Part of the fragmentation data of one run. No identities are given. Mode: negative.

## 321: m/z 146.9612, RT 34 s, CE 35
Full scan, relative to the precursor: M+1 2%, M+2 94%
115.3025   916, 102.5182   945, 74.4597   894, 56.7420   1000, 56.1861   836

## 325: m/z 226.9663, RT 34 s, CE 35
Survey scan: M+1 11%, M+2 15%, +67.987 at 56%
158.9777   677, 130.9829   1000, 114.9881   84, 102.9881   306, 86.9932   160, 70.9983   34

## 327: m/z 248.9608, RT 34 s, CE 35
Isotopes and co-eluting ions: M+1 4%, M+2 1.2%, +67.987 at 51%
112.9847   1000

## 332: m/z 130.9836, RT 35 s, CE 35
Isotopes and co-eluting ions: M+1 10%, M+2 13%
102.9879   1000, 100.9328   568, 92.9897   267, 87.0444   750, 79.0478   275, 74.9931   664, 62.0539   338, 62.0082   280, 58.0214   260

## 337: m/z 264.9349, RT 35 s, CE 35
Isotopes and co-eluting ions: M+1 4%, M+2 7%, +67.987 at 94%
112.9846   1000

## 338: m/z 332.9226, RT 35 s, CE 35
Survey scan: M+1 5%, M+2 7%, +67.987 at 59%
180.9720   30, 112.9846   1000

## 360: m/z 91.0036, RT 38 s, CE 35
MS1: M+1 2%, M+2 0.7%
72.5713   1000, 62.5657   950, 62.5637   908, 55.7540   904, 51.1173   803

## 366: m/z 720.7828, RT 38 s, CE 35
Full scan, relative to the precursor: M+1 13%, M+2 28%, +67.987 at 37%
400.9073   47, 384.9335   23, 332.9203   100, 316.9464   165, 264.9333   48, 248.9593   315, 235.0300   23, 213.0481   23, 180.9720   106, 145.0608   34, 124.0065   26, 112.9849   1000, 104.0345   21

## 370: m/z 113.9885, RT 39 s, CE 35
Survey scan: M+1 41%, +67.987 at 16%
105.6265   877, 85.4732   942, 78.2170   866, 75.8262   911, 75.3310   827, 73.0038   914, 62.9972   851, 62.1673   778, 58.5112   1000, 54.9193   796, 51.2476   851, 50.1171   837

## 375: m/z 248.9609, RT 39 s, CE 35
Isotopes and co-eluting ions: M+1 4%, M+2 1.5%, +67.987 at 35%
124.0066   1000, 112.9849   597, 79.9568   101

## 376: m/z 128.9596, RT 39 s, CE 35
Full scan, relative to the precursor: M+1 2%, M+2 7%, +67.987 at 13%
118.0499   865, 94.4810   842, 89.4942   959, 74.4077   864, 72.4830   1000, 63.3899   823

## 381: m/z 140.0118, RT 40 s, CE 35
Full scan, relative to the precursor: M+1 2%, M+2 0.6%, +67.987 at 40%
140.0110   33, 78.9585   1000

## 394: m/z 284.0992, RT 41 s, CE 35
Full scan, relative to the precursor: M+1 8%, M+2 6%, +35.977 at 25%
104.0347   1000

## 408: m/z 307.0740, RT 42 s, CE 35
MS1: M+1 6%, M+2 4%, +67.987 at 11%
289.0293   429, 263.0332   67, 245.0228   73, 219.0264   42, 175.0196   722, 146.0450   70, 131.0128   211, 128.0347   26, 124.0066   1000, 102.0554   32, 79.9568   69

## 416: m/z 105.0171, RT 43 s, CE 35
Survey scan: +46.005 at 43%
105.0162   1000, 75.0275   355, 60.1634   324

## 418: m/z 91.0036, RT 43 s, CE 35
85.9345   1000, 76.0831   817, 70.8109   797, 70.4791   739, 53.1182   742

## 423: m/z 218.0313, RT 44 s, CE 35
218.0302   1000, 200.0341   27, 200.0196   22, 172.0307   8, 170.0236   14, 131.0129   10, 87.0061   48, 86.0097   28

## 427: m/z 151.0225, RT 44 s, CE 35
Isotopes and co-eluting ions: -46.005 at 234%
105.0166   1000

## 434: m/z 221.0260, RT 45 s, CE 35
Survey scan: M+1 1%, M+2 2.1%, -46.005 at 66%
203.0141   26, 175.0196   1000

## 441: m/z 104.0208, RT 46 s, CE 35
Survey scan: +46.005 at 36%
90.4660   21, 76.2848   21, 74.0242   1000, 73.8661   22, 72.5555   21, 69.6340   21, 68.7551   23, 67.6635   25, 65.6051   24, 58.5839   21, 54.6626   21, 53.4898   23

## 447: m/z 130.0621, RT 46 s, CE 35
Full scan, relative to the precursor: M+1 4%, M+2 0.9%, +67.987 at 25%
88.0398   1000

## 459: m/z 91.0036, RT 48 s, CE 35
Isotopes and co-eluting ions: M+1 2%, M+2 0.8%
87.9422   810, 86.3031   867, 65.2852   1000, 64.8633   907, 62.1690   896, 55.8853   988

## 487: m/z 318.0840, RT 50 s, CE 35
318.0813   38, 131.0128   109, 130.0164   176, 96.9690   1000, 78.9584   263

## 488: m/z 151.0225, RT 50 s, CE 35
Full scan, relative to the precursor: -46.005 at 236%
130.9255   28, 105.0165   1000, 80.3872   27, 73.6527   24, 72.7573   25, 69.1754   27, 52.8105   27, 50.3255   27

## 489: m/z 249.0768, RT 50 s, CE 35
249.0758   417, 231.0646   44, 231.0283   213, 221.0249   328, 205.0322   720, 203.0144   1000, 187.0580   606, 187.0216   865, 175.0196   779, 164.9561   48, 157.0092   219, 149.0231   66, 131.0128   543, 124.0064   106, 99.0080   59, 96.9690   254, 87.0059   111, 78.9583   114

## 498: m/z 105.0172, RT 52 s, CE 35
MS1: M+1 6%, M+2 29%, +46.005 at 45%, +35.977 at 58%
105.0187   1000, 84.0255   55, 75.0082   388, 62.0324   56, 56.0682   60

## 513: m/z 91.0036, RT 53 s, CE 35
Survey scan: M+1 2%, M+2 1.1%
81.8956   1000, 73.1138   827, 67.5024   866, 55.0809   723, 54.3157   863, 50.7608   751

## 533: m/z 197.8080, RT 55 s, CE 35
197.8071   497, 162.8383   1000, 160.8415   393

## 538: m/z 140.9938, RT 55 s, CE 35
122.9652   134, 112.9224   32, 96.9690   286, 96.9593   51, 80.9740   30, 78.9585   1000

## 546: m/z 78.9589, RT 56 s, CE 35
78.9585   1000, 62.9634   10

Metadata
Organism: Homo sapiens
Acquired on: Thermo Fusion Tribrid Orbitrap
Preparation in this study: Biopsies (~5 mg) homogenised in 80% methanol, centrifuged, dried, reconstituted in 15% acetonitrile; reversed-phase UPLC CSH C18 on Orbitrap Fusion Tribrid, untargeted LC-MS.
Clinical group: ulcerative colitis
Material: colon biopsy
Treatment: before FMT-AID
Sample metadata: factor: Pre-FMT; sample source: Biopsy
Project: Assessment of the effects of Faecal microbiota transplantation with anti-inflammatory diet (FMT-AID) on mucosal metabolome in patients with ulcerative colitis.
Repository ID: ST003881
